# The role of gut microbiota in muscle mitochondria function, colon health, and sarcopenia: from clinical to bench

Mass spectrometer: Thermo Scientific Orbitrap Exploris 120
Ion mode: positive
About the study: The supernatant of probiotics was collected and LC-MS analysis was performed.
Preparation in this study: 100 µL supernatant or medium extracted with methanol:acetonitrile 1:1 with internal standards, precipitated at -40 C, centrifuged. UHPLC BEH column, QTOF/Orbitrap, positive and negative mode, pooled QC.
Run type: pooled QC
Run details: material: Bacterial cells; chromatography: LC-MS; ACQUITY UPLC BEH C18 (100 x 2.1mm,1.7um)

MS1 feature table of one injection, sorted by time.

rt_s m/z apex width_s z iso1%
20 790.5 3.8e6 3 - -
20 791.0 3.7e6 3 - -
20 211.1 3.7e6 5 - -
20 1018.7 3.7e6 7 - -
20 843.6 3.6e6 3 - -
20 888.6 3.6e6 4 - -
20 1112.8 3.5e6 3 - -
20 584.4 3.4e6 4 - -
20 635.9 3.2e6 4 - -
20 814.0 3.2e6 3 - -
20 755.5 3.1e6 3 - -
20 679.9 3.1e6 5 - -
20 798.5 2.9e6 4 - -
20 725.2 2.7e6 3 - -
20 952.7 2.6e6 3 - -
20 1056.2 2.6e6 3 - -
20 862.6 2.6e6 2 - -
20 976.7 2.5e6 4 - -
20 908.6 2.5e6 3 - -
20 749.2 2.3e6 3 - -
20 96.8 2.2e6 3 - -
20 841.6 2.0e6 4 - -
20 91.8 1.9e6 3 - -
20 864.6 1.9e6 4 - -
20 816.6 1.6e6 3 - -
20 81.9 1.1e6 5 - -
21 946.2 6.1e6 3 - -
21 1091.2 5.4e6 3 - -
21 1113.3 5.4e6 3 - -
21 1034.2 5.2e6 3 - -
21 900.6 5.0e6 3 - -
21 807.5 3.0e6 5 - -
21 799.5 2.6e6 3 - -
21 944.2 1.1e6 6 - -
22 443.8 5.1e6 17 - -
22 261.1 2.7e6 4 - -
22 422.3 2.0e6 4 - -
22 400.2 1.5e6 4 - -
22 1072.8 1.2e6 3 - -
23 377.7 2.5e6 11 - -
23 1028.2 1.8e6 4 - -
23 962.2 1.2e6 3 - -
23 423.8 1.1e6 5 - -
23 1119.8 1.0e6 4 - -
23 72.0 8.7e5 3 - -
23 76.9 7.5e5 3 - -
24 401.8 1.4e6 4 - -
25 183.1 3.5e6 3 - -
25 1054.2 1.4e6 7 - -
25 118.1 1.3e6 3 - -
25 1053.7 1.2e6 8 - -
26 827.0 5.8e6 8 - -
26 1054.8 5.3e6 5 - -
26 1077.3 5.0e6 5 - -
26 1063.8 3.9e6 9 1 48
26 1041.7 3.2e6 6 - -
26 171.1 3.2e6 3 - -
26 1064.3 2.8e6 5 - -
26 1062.8 2.5e6 13 - -
26 1067.8 2.5e6 3 - -
26 1085.3 2.2e6 9 - -
26 1071.8 1.9e6 5 - -
26 1084.8 1.9e6 5 - -
26 156.1 1.6e6 2 - -
26 1050.8 1.5e6 3 - -
26 1075.8 1.2e6 4 - -
26 805.1 6.8e6 2 1 43
26 804.6 6.5e6 3 1 55
26 518.4 5.2e6 3 - -
26 1076.8 5.1e6 4 1 63
26 104.1 5.1e6 3 - -
26 1098.8 4.6e6 6 1 75
26 1055.2 4.5e6 9 - -
26 1099.3 4.4e6 5 1 46
26 1088.7 4.3e6 3 - -
26 1120.8 4.0e6 4 - -
26 1085.8 3.6e6 6 1 53
26 165.1 3.5e6 5 - -
26 1121.3 3.2e6 5 - -
26 799.6 3.2e6 3 - -
26 1143.3 3.0e6 7 - -
26 1042.2 3.0e6 9 - -
26 1068.3 2.9e6 5 - -
26 1090.3 2.5e6 5 - -
26 773.9 2.4e6 6 - -
26 1107.8 2.2e6 11 1 84
26 1063.2 2.0e6 11 - -
26 779.6 1.9e6 3 - -
26 1107.3 1.8e6 6 - -
26 1106.8 1.8e6 3 - -
26 1050.2 1.8e6 5 - -
26 1128.8 1.5e6 5 - -
26 1098.3 1.4e6 6 - -
27 856.6 7.0e6 3 - -
27 879.1 6.9e6 3 - -
27 892.1 5.9e6 3 - -
27 584.4 5.6e6 3 - -
27 835.6 5.6e6 5 - -
27 888.1 5.5e6 3 - -
27 891.6 5.1e6 3 - -
27 139.1 4.6e6 7 - -
27 865.6 4.6e6 4 1 67
27 797.6 4.6e6 6 1 39
27 866.1 4.4e6 4 - -
27 843.6 4.4e6 3 - -
27 847.5 4.2e6 2 - -
27 834.6 4.1e6 3 - -
27 811.9 3.8e6 6 - -
27 788.2 3.4e6 4 - -
27 817.9 3.4e6 5 - -
27 886.6 3.4e6 3 - -
27 808.6 3.3e6 3 - -
27 1086.3 3.2e6 5 - -
27 152.1 3.0e6 3 - -
27 1111.8 2.9e6 5 - -
27 848.1 2.9e6 3 - -
27 774.2 2.9e6 5 - -
27 1108.3 2.8e6 6 - -
27 783.2 2.8e6 6 - -
27 788.6 2.6e6 6 - -
27 803.2 2.6e6 7 - -
27 841.2 2.5e6 3 - -
27 886.1 2.3e6 6 - -
27 817.6 2.2e6 7 1 69
27 885.6 2.1e6 6 - -
27 832.3 2.1e6 5 - -
27 846.6 2.0e6 7 - -
27 1129.8 2.0e6 5 - -
27 1130.3 1.9e6 6 - -
27 794.6 1.9e6 4 - -
27 802.6 1.9e6 5 - -
27 1093.8 1.9e6 3 - -
27 802.9 1.9e6 6 - -
27 865.0 1.6e6 11 - -
27 1133.8 1.5e6 7 - -
28 954.2 6.5e6 4 - -
28 659.8 6.4e6 3 - -
28 909.6 6.0e6 3 1 70
28 974.7 5.4e6 5 - -
28 910.1 4.5e6 2 - -
28 812.6 4.5e6 8 1 62
28 797.2 4.5e6 5 - -
28 930.6 4.4e6 3 - -
28 812.2 4.3e6 7 - -
28 973.7 4.1e6 3 - -
28 931.1 3.9e6 5 - -
28 953.2 3.8e6 5 - -
28 841.6 3.8e6 7 - -
28 665.8 3.8e6 3 - -
28 895.6 3.6e6 4 - -
28 803.6 3.5e6 6 - -
28 1112.3 3.4e6 6 - -
28 861.9 2.9e6 5 - -
28 988.2 2.8e6 4 - -
28 788.9 2.7e6 7 - -
28 794.2 2.7e6 4 - -
28 627.4 2.7e6 3 - -
28 109.0 2.7e6 2 - -
28 1142.8 2.6e6 5 1 69
28 805.9 2.6e6 6 - -
28 832.9 2.6e6 8 - -
28 966.2 2.5e6 3 - -
28 929.6 2.4e6 3 - -
28 972.7 2.4e6 3 - -
28 831.9 2.4e6 7 - -
28 817.2 2.3e6 5 - -
28 793.9 1.7e6 5 - -
28 1134.3 1.7e6 7 - -
28 807.9 1.5e6 6 - -
28 779.2 1.5e6 5 - -
28 569.4 1.4e6 8 - -
28 975.7 6.5e6 3 1 59
28 976.2 5.8e6 4 - -
28 1034.2 5.8e6 5 - -
28 1024.2 5.7e6 3 - -
28 997.7 5.4e6 4 1 60
28 952.7 5.3e6 4 - -
28 1033.2 5.2e6 7 - -
28 680.8 4.7e6 4 - -
28 703.1 4.5e6 5 - -
28 998.2 4.4e6 6 - -
28 680.1 4.0e6 3 - -
28 975.2 4.0e6 5 - -
28 688.8 3.8e6 3 - -
28 688.5 3.8e6 3 - -
28 1046.2 3.7e6 9 - -
28 940.1 3.6e6 3 - -
28 997.2 3.3e6 7 - -
28 1020.2 3.2e6 9 - -
28 847.6 3.1e6 5 - -
28 996.7 3.0e6 7 - -
28 974.2 2.8e6 4 - -
28 984.2 2.8e6 5 - -
28 832.6 2.7e6 5 - -
28 1121.8 2.6e6 8 - -
28 962.1 2.5e6 3 - -
28 1017.7 2.4e6 5 - -
28 1122.3 2.1e6 11 - -
28 808.9 2.1e6 5 - -
28 1041.2 2.1e6 10 - -
